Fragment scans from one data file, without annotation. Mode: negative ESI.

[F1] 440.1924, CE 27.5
61.988=100
59.014=8

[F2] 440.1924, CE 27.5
61.988=100
59.014=64
398.227=5
236.174=5
71.014=4
380.217=4
399.239=3
85.029=3
60.017=2
101.024=2

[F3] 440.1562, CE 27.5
61.988=100
59.014=23
69.970=3

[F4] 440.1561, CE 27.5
61.988=100
59.014=9

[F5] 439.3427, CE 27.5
395.352=100
335.332=23
396.356=17
349.346=14
69.922=7
61.988=3
336.336=3
99.926=2
350.351=2

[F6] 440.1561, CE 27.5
61.988=100
96.960=9
59.014=7

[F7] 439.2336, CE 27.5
59.014=100
61.988=10

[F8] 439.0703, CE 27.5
96.960=100
359.113=8
179.035=6
79.957=6
109.030=6
136.017=4
439.066=3
122.976=3
146.037=2
133.030=2
179.071=2
258.991=2
59.014=2
117.035=2

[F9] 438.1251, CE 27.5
61.988=100
96.960=7

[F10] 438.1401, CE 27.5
61.988=100

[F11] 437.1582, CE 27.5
437.159=100
96.960=66
168.981=17
180.042=16
59.014=15
195.065=14
138.971=14
111.081=8
213.094=8
146.034=8
257.083=7
63.009=7
76.002=7

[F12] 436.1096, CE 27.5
61.988=100
96.960=5
59.014=3
71.014=3

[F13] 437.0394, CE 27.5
96.960=100
59.014=5
177.019=4
232.977=4
274.988=4
79.957=3
195.065=3
71.014=2
191.055=2

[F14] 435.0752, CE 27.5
96.960=100
435.075=21
79.957=5

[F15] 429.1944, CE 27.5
115.921=100
116.928=71
172.955=44
99.926=31
71.014=9
429.195=6
100.934=5
255.233=4
117.929=3
59.014=2
173.956=2
83.050=2

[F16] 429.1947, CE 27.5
115.921=100
100.934=10
116.921=6
116.929=5
99.926=5
172.954=5
61.988=5
429.194=4

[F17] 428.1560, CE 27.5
61.988=100
225.113=23
181.123=14
59.014=12
73.030=3

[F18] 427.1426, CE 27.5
102.986=100
297.116=68
120.997=34
59.014=18
58.996=17
427.143=11
263.129=11
298.120=9
182.040=8
163.007=7
164.048=5
96.960=5
181.033=5
87.009=4
265.144=4
223.080=4
154.009=4
179.071=4
74.991=3
71.014=3
85.029=3
222.072=3
73.029=2
189.129=2
151.076=2
267.106=2
385.132=2
205.070=2

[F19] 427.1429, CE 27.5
297.116=100
102.986=67
120.997=22
182.041=14
59.014=12
58.996=12
298.119=9
427.143=8
181.033=8
263.129=7
154.010=5
163.007=5
223.079=5
267.106=4
205.069=4
71.014=3
96.960=3
87.009=3
214.029=3
73.029=3
101.024=2
167.017=2
222.071=2
149.060=2
265.144=2
189.092=2
367.122=2

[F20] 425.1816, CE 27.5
203.108=100
59.014=29
148.053=16
180.043=13
61.988=11
204.111=8
96.960=3

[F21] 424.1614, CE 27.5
61.988=100
96.960=43
364.221=6
59.014=6
71.014=3
79.957=3

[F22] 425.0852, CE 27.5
343.082=100
313.035=81
298.012=34
328.059=32
270.016=12
193.014=12
344.085=11
314.040=8
186.032=5
117.034=5
295.024=4
177.991=4
214.027=3
299.016=3
96.960=2
242.021=2
59.014=2
267.029=2
328.096=2
329.062=2

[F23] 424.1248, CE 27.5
61.988=100
269.139=8
59.014=4

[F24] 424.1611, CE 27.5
96.960=100
79.957=11
59.014=6
61.988=4
99.045=2
98.956=2

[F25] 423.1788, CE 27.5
423.179=100
59.014=13
96.960=12
118.981=11
261.062=9
191.058=9
148.157=6
172.192=6
167.146=6

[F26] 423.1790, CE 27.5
96.960=100
423.176=93
118.981=59
59.014=58
231.050=34
128.887=30
315.351=28
52.952=25
59.030=23

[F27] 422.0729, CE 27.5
96.960=100
59.014=20
359.079=10
329.029=10
363.217=7
61.988=6
393.230=5
314.007=4
99.045=4
79.957=3
227.989=2
344.055=2
92.020=2
135.173=2

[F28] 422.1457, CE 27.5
61.988=100
59.014=8

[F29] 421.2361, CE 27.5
163.113=100
339.233=54
340.236=8
164.116=5
185.022=3
339.200=3

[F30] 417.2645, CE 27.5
417.264=100
70.195=2
99.045=1
59.013=1

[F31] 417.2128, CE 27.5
59.014=100

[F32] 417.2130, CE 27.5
59.014=100

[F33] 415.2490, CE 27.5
415.249=100
99.045=13
315.198=4
333.206=4
69.927=2
69.923=1
316.203=1
270.131=1

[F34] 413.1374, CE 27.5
69.973=100
59.014=45
96.960=40
209.027=39
194.004=36
99.045=35

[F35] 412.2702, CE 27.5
61.988=100
69.203=17
69.207=4
98.198=4
69.494=2
84.819=2
116.700=2
120.733=2
122.972=2
75.829=2
57.643=2

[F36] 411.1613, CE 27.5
279.232=100
96.960=23
238.910=13
64.096=13
388.955=11
151.991=10

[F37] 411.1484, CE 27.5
281.122=100
282.125=11
182.041=10
59.014=6
214.031=5
181.033=4
69.910=4
102.986=4
96.960=4
154.009=4
222.072=2
167.017=2

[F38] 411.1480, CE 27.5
281.121=100
182.041=16
282.125=12
181.033=5
214.031=4
102.986=4
154.010=4
70.028=3
59.014=3
167.017=3
223.079=3
96.960=2
149.061=2

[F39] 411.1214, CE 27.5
102.986=100
190.774=82
137.150=80
387.178=78
303.050=75
86.976=73
221.023=69
96.086=66
52.068=64

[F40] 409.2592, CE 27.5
277.217=100
152.996=57
78.959=33
278.221=10
101.061=7
99.045=4
241.217=4
96.970=3
59.014=3
171.007=2

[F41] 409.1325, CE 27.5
279.106=100
96.960=17
280.109=10
181.033=7
194.040=6
221.064=6
99.045=5
180.025=4
79.957=4
179.017=3
182.041=3
102.986=3
154.010=2
161.061=2

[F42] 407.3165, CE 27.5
363.327=100
78.959=17
364.330=17
152.996=13
407.317=11
171.006=8

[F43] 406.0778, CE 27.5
61.988=100
59.014=18
99.045=7
281.120=5

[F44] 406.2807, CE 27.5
61.988=100
219.390=4
54.375=4
260.961=4
95.084=3
156.354=3
66.802=3

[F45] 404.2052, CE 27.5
61.988=100
404.205=41
319.228=5

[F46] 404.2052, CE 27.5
61.988=100
404.205=39
319.227=4

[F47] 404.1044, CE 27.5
61.988=100

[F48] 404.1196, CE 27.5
61.988=100
273.170=7
59.014=6
71.014=2
372.089=2

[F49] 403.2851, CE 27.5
403.285=100
61.988=7
115.921=1
117.919=1
302.220=1
278.925=1
379.303=1
61.011=1
136.841=1

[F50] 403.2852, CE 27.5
403.285=100
61.988=12
201.103=1

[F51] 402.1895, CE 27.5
61.988=100
402.190=40
317.212=7

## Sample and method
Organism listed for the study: Helianthus annuus
Acquired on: Q Exactive
Data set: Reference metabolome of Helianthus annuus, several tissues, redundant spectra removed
